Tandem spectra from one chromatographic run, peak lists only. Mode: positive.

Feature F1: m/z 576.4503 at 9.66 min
{"mass": [158.964,175.099,222.143,226.950,254.146,254.286,265.978,309.049,320.851,336.749,384.124,415.348,419.234,437.196,441.313,448.259,540.365,561.552,565.403,565.942,573.352,573.432,573.509,573.857,573.899,574.404,574.582,574.911],
 "RelativeIntensity": [897,454,557,948,474,454,474,464,412,433,423,402,443,412,495,608,546,484,423,814,876,1000,423,618,814,546,608,793]}

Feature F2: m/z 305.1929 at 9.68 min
{"mass": [122.092,180.895,260.891,289.141,303.105,303.141],
 "RelativeIntensity": [578,554,566,554,434,1000]}

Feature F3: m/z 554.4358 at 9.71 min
{"mass": [107.962,200.135,217.105,221.141,226.953,233.134,254.289,305.146,380.792,395.715,407.211,413.285,417.249,431.906,458.917,483.298,537.762,543.398,543.890,544.879,551.357,551.832,551.886,552.356,552.394,552.482,552.603,552.884],
 "RelativeIntensity": [244,204,204,262,308,302,256,221,239,233,279,209,326,227,244,262,215,401,361,302,1000,256,233,489,436,227,209,297]}

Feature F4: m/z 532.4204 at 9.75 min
{"mass": [158.963,177.116,226.950,265.212,276.153,298.163,311.017,317.086,319.219,327.947,328.917,347.132,362.938,373.176,395.228,399.250,406.259,424.304,453.783,467.276,469.114,475.347,499.372,529.317,529.818,530.397,530.524,530.766],
 "RelativeIntensity": [282,247,600,247,276,294,259,329,294,294,259,282,353,271,247,247,271,365,282,253,259,253,265,641,265,265,1000,300]}

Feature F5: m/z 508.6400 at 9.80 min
{"mass": [90.976,116.051,139.070,185.081,186.986,195.058,198.108,210.113,226.954,256.263,256.299,258.274,270.315,306.168,336.175,374.866,396.159,469.805,470.361,471.110,471.316,475.815,490.548,499.366,499.866,505.375,506.324,507.135],
 "RelativeIntensity": [614,542,446,494,470,518,699,494,482,1000,434,506,434,506,554,482,446,458,494,590,542,542,530,518,446,446,554,482]}

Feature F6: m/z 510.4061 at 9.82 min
{"mass": [127.147,142.066,144.075,254.139,255.938,256.261,273.790,283.088,287.154,289.797,329.238,373.205,374.214,385.262,398.876,442.294,449.785,463.245,499.345,499.853,500.352,504.932,506.703,507.323,507.809,508.335,508.347,508.579],
 "RelativeIntensity": [54,61,51,60,61,90,53,48,54,59,49,56,50,53,61,62,57,48,69,73,61,49,70,222,60,63,94,1000]}

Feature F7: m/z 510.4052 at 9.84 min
{"mass": [133.083,136.119,144.078,166.093,170.965,172.115,177.130,188.103,196.127,226.953,248.110,254.907,256.291,268.293,298.164,411.236,444.142,454.222,473.100,492.540,499.352,506.574,507.333,507.520,508.085,508.326,508.580,508.812],
 "RelativeIntensity": [60,67,70,136,71,57,75,63,64,128,59,77,60,68,65,63,67,61,59,61,110,57,213,71,74,104,1000,64]}

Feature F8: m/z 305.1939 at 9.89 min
{"mass": [179.140,201.870,212.230,215.051,229.083,260.896,274.169,303.107,303.147],
 "RelativeIntensity": [594,623,725,507,608,521,652,420,1000]}

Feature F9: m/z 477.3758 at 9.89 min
{"mass": [110.094,133.111,145.118,172.130,231.096,253.838,264.205,265.202,270.966,325.106,339.012,345.259,351.122,411.123,429.308,459.283,475.097,475.270,475.342,475.800],
 "RelativeIntensity": [623,1000,656,803,607,656,902,902,771,656,754,689,623,951,574,590,902,836,623,737]}

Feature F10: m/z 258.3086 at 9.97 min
{"mass": [143.031,145.997,255.155,256.262,256.292],
 "RelativeIntensity": [564,790,580,1000,613]}

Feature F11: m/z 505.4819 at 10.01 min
{"mass": [137.091,177.108,201.015,205.127,207.101,254.869,256.258,270.308,284.291,285.333,287.161,288.937,300.998,340.362,367.218,371.156,378.155,388.850,399.238,407.764,437.103,437.229,438.135,438.244,457.274,503.275,503.308,503.387],
 "RelativeIntensity": [285,293,480,285,382,325,317,415,1000,415,447,285,285,325,366,317,341,488,276,439,285,528,325,382,390,333,472,309]}

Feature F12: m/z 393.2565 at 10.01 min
{"mass": [149.023,159.115,163.073,167.038,226.953,254.879,265.958,315.211,355.131,362.179,378.310,391.193,391.242,391.280],
 "RelativeIntensity": [615,677,584,661,1000,646,600,984,692,723,569,369,569,507]}

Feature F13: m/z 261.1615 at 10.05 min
{"mass": [120.997,146.096,204.964,258.261,259.113,259.159,259.277],
 "RelativeIntensity": [1000,458,446,458,470,458,313]}

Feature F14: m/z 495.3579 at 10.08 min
{"mass": [158.967,172.117,173.124,213.786,226.952,294.935,300.232,310.831,357.957,359.872,361.240,362.923,411.018,413.274,430.806,444.389,453.367,453.488,454.381,457.370,463.352,463.772,476.314,493.282,493.319,493.566],
 "RelativeIntensity": [230,180,189,180,1000,126,234,171,203,194,176,180,167,149,171,221,540,221,279,185,189,185,176,261,167,176]}

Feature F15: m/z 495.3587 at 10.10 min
{"mass": [90.974,121.106,157.082,158.962,210.110,226.950,243.122,313.806,331.332,356.907,357.151,360.317,362.932,367.965,423.341,425.276,427.215,430.919,433.267,439.377,453.363,454.359,463.776,465.779,469.812,475.541,492.544,492.788],
 "RelativeIntensity": [234,249,187,239,215,1000,301,196,253,182,196,211,191,220,239,211,196,388,211,211,660,211,196,191,206,335,440,263]}

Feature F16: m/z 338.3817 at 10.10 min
{"mass": [91.052,109.101,125.135,135.119,139.148,142.118,149.131,156.134,170.152,171.171,181.183,184.172,191.177,198.183,204.144,207.854,219.209,226.217,240.233,254.241,268.268,271.126,273.112,282.279,282.302,303.302,321.314,322.313],
 "RelativeIntensity": [238,252,286,417,248,267,369,665,243,262,218,442,218,345,277,223,267,345,238,228,442,257,252,233,480,757,1000,515]}

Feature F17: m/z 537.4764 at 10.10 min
{"mass": [200.954,241.963,248.144,285.087,294.938,335.223,350.164,353.262,362.190,402.928,469.269,472.798,495.197,495.299,496.307,497.307,515.291,524.334,533.455,534.342,535.187,535.323],
 "RelativeIntensity": [189,89,99,107,124,129,92,136,92,119,122,97,99,1000,809,154,92,107,89,169,97,124]}

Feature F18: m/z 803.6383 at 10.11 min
{"mass": [226.955,301.138,302.149,413.265,414.270,415.272,737.478],
 "RelativeIntensity": [109,59,49,1000,238,60,49]}

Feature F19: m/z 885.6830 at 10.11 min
{"mass": [200.952,294.937,302.138,306.896,322.870,354.913,380.457,410.477,411.478,413.262,414.271,430.905,448.358,453.373,466.248,469.288,494.561,495.299,495.572,496.302,497.307,498.904,514.293,566.881,579.920,719.404,746.895,815.510],
 "RelativeIntensity": [89,97,91,87,115,87,83,144,85,283,142,101,89,208,111,221,121,1000,91,389,136,89,93,87,89,109,97,152]}

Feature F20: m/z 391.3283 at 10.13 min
{"mass": [109.100,125.091,147.120,149.024,151.093,159.117,167.038,170.100,213.170,225.037,226.954,279.157,280.158,349.048,363.266,372.242,388.017,389.135,389.187,389.243],
 "RelativeIntensity": [219,151,176,1000,160,168,202,168,202,155,214,399,143,168,197,206,181,130,336,323]}

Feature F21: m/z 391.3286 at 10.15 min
{"mass": [149.023,168.033,172.110,173.132,185.888,193.045,198.108,265.954,267.267,279.153,280.164,298.160,299.271,303.160,305.740,329.300,353.139,388.939,389.179,389.242],
 "RelativeIntensity": [849,734,570,506,772,519,494,633,646,506,595,506,583,621,570,494,443,684,1000,608]}

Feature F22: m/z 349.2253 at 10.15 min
{"mass": [160.136,231.096,233.012,282.914,285.134,287.137,330.243,347.124,347.169,347.196],
 "RelativeIntensity": [1000,881,552,865,806,567,597,388,731,492]}

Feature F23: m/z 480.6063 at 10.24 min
{"mass": [121.071,122.096,184.888,188.101,222.109,228.255,236.154,242.298,280.103,297.151,324.224,341.262,348.807,381.141,415.172,437.170,441.301,474.513,477.488,478.782],
 "RelativeIntensity": [652,522,667,811,594,667,609,811,580,1000,522,565,536,507,507,580,971,768,768,695]}

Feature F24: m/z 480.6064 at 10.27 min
{"mass": [149.026,167.110,222.116,228.995,240.128,242.277,256.289,265.952,284.331,290.968,336.194,394.126,413.297,415.253,439.445,441.298,443.350,451.220],
 "RelativeIntensity": [1000,563,609,656,797,687,656,672,609,641,594,672,672,578,625,672,672,703]}

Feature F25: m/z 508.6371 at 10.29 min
{"mass": [91.056,133.093,144.140,161.092,170.074,215.098,256.262,269.312,284.299,289.182,306.902,308.890,329.156,338.874,371.169,371.794,372.969,381.184,387.160,421.200,424.896,438.266,439.272,445.801,453.797,465.171,505.340,506.567],
 "RelativeIntensity": [767,817,667,667,917,667,767,784,633,633,934,1000,1000,700,633,633,633,650,934,650,750,717,650,667,800,667,633,750]}

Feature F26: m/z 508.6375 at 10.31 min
{"mass": [107.969,158.962,187.147,188.106,226.950,227.955,232.130,238.992,256.264,257.263,260.884,271.310,284.282,297.141,315.183,369.847,371.955,377.158,405.109,438.244,462.946,468.064,476.797,492.542,505.304,505.338,506.342,506.534],
 "RelativeIntensity": [314,730,409,285,299,285,285,285,1000,285,292,292,307,292,350,328,314,307,307,365,285,292,285,292,365,504,343,314]}

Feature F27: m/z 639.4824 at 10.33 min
{"mass": [153.103,200.950,204.959,218.924,226.949,227.961,228.962,230.984,247.158,255.232,268.936,282.320,283.266,300.968,311.298,317.193,328.102,418.993,426.974,432.947,437.944,465.321,569.308,570.347,630.437,637.360,637.424,637.935],
 "RelativeIntensity": [402,344,336,393,1000,312,336,312,320,344,361,320,1000,656,312,393,361,287,369,279,361,287,533,402,312,623,320,476]}

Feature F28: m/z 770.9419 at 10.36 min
{"mass": [127.148,145.085,158.963,159.967,200.963,226.951,227.964,230.021,283.075,294.949,359.873,362.926,365.193,430.912,476.879,496.960,498.900,507.126,559.309,566.894,570.856,701.373,702.955,725.563,740.460,743.903,767.550,769.279],
 "RelativeIntensity": [93,78,288,75,91,1000,85,84,71,78,84,361,78,297,80,87,359,68,80,139,98,109,78,75,94,96,98,77]}

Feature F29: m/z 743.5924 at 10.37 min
{"mass": [129.991,158.015,158.962,199.174,226.949,243.944,268.300,283.306,288.921,362.928,379.934,403.245,415.160,469.934,473.725,498.903,521.886,537.920,540.933,582.392,583.877,604.830,605.383,605.902,699.445,700.646,726.496,741.479],
 "RelativeIntensity": [548,298,280,238,1000,244,232,256,286,232,244,250,292,464,238,238,250,250,298,244,298,244,286,434,250,238,262,280]}

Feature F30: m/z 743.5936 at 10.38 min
{"mass": [158.962,226.954,236.078,242.927,243.176,281.944,299.199,304.968,313.937,332.986,336.924,362.929,378.918,427.809,428.278,430.910,445.317,469.931,472.898,474.921,483.875,532.418,538.852,566.802,614.021,634.421,738.815,741.474],
 "RelativeIntensity": [467,1000,419,362,514,410,419,400,429,457,734,448,410,410,410,410,410,790,533,438,390,362,457,381,390,362,362,581]}

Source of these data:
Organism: Cyanobacteria
Mass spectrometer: maXis
Preparation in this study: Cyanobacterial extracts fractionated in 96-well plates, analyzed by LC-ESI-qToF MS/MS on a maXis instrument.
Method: LC-ESI-qToF MS/MS, maXis
Title: Cyanobacteria
